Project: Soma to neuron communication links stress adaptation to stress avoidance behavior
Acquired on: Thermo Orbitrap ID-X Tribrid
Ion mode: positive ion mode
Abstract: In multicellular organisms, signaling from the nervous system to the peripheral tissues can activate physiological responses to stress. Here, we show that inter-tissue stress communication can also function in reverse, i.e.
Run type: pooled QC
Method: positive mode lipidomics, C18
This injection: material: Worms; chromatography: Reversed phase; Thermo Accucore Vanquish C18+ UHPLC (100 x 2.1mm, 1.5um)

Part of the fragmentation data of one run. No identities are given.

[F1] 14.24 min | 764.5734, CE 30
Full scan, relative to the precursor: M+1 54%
Dominant, > 33 % at m/z 102.1276.
Minor, ≤ 8 % at m/z 103.1310.

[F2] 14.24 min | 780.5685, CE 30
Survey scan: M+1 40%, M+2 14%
Dominant, > 33 % at m/z 118.1224.
Minor, ≤ 8 % at m/z 86.0962	116.1428	119.1258	184.0736.

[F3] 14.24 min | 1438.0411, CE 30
Dominant, > 33 % at m/z 184.0729.
Minor, ≤ 8 % at m/z 158.0363	185.0770	365.7144	474.4962	803.0693	936.1710.

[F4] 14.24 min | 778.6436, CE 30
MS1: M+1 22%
Dominant, > 33 % at m/z 184.0732.
Intermediate, 8–33 % at m/z 116.1431	185.0767	186.0777.
Minor, ≤ 8 % at m/z 86.0963	116.1066	124.9995	187.0805	719.3685.

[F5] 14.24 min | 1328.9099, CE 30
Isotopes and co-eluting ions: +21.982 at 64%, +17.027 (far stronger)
Dominant, > 33 % at m/z 495.2656	496.2689	497.2727	551.3289	552.3318	553.3353	608.3946	609.3987.
Intermediate, 8–33 % at m/z 439.2015	440.2076	498.2742	554.3367	607.3904	610.3983	663.4540	664.4540	665.4624.
Minor, ≤ 8 % at m/z 258.8691	301.3519	317.6855	327.0789	383.1412	384.1439	441.2096	496.1984	496.3640	666.4639.

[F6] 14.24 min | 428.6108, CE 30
Dominant, > 33 % at m/z 70.2658	93.5607	121.6835	252.0939	369.9055.

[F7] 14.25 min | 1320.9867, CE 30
Dominant, > 33 % at m/z 251.8997	607.3928	663.4630	1185.3420.

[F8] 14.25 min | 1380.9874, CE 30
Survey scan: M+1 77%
Dominant, > 33 % at m/z 577.5182.
Intermediate, 8–33 % at m/z 578.5257.
Minor, ≤ 8 % at m/z 292.2916	293.0567	462.2492	755.6351.

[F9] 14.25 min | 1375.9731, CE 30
Dominant, > 33 % at m/z 215.5863	553.3314	610.4007	666.4603.

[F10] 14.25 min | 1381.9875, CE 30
Dominant, > 33 % at m/z 577.5189	578.5220.
Minor, ≤ 8 % at m/z 303.3638	335.3575	617.0920	872.7780.

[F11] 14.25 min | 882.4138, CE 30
Dominant, > 33 % at m/z 95.0951	109.8612	127.0113	184.0736	299.3372	418.0927.

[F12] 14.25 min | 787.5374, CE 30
Dominant, > 33 % at m/z 184.0732.
Intermediate, 8–33 % at m/z 185.0767.
Minor, ≤ 8 % at m/z 86.0963	124.0865	124.9993.

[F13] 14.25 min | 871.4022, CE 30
Dominant, > 33 % at m/z 184.0747	328.6628	373.0681	515.6123	653.8854	699.5455.

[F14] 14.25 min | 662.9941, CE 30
Dominant, > 33 % at m/z 495.2653	551.3280.
Intermediate, 8–33 % at m/z 439.2029	607.3907.
Minor, ≤ 8 % at m/z 383.1403.

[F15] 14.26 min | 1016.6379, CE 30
Dominant, > 33 % at m/z 223.2598	310.6933	536.0912	595.1943.

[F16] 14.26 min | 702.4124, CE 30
Dominant, > 33 % at m/z 75.9474	89.0596	123.1166	133.0854	216.1230	340.3211	561.5309.
Intermediate, 8–33 % at m/z 477.1513.

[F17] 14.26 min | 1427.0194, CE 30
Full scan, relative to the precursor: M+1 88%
Dominant, > 33 % at m/z 180.9854	185.7809	330.3039	499.0746	505.8586	899.6187	1047.1049	1326.7883.

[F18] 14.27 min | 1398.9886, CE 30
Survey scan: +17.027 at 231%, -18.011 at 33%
Dominant, > 33 % at m/z 150.8612	184.0754	222.0918	297.8783	472.2470	786.1445	1187.6730.

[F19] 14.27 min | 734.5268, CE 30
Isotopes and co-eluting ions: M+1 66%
Dominant, > 33 % at m/z 100.9766	184.0737	565.5206.
Intermediate, 8–33 % at m/z 248.8406.

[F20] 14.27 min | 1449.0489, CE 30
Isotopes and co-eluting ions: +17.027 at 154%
Dominant, > 33 % at m/z 184.0730.
Intermediate, 8–33 % at m/z 298.6924	370.2407	479.7020	625.4304	867.7452	880.8926	1329.8308.

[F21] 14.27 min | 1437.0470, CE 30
Dominant, > 33 % at m/z 184.0731	577.5219	578.5223.
Intermediate, 8–33 % at m/z 348.7425	428.9396.

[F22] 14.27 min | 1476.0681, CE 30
Dominant, > 33 % at m/z 184.0736	577.5233	1266.8530	1293.4352.
Intermediate, 8–33 % at m/z 1028.4327.

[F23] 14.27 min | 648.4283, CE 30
Dominant, > 33 % at m/z 145.1809	195.2328	216.7073.

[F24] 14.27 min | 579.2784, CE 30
Dominant, > 33 % at m/z 71.0856	81.0700	83.0852	95.0854	135.1169	238.2524	250.2542.
Intermediate, 8–33 % at m/z 70.0316	97.1009	498.5557.

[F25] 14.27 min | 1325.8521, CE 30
Dominant, > 33 % at m/z 495.2657	551.3285	607.3911.
Intermediate, 8–33 % at m/z 439.2032	663.4499.
Minor, ≤ 8 % at m/z 383.1401	440.2063	496.2688	552.3320	608.3926	664.4602	685.4370.

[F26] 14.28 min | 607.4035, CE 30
Dominant, > 33 % at m/z 439.2030	495.2653.
Intermediate, 8–33 % at m/z 383.1405	496.2689	551.3281.
Minor, ≤ 8 % at m/z 327.0778	440.2063	552.3312.

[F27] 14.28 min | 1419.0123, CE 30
Dominant, > 33 % at m/z 369.2091	436.3003	459.7761	512.5555	615.5424.

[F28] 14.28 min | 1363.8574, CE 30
Dominant, > 33 % at m/z 701.4119.
Intermediate, 8–33 % at m/z 537.5206	614.3137	702.4102.

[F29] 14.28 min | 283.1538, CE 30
Dominant, > 33 % at m/z 60.7260	63.1102	69.8864	126.9771	213.0619	265.4528.

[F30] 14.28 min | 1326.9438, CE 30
Dominant, > 33 % at m/z 495.2656	496.2695	551.3286	552.3318	607.3912	608.3940.
Intermediate, 8–33 % at m/z 439.2032	440.2054	663.4467	664.4497	685.4361.
Minor, ≤ 8 % at m/z 383.1403	384.1456	439.2768	495.1941	496.3633	497.2755	553.3355	609.4011	663.5569	664.5637	665.4539	686.4385	1171.7334.
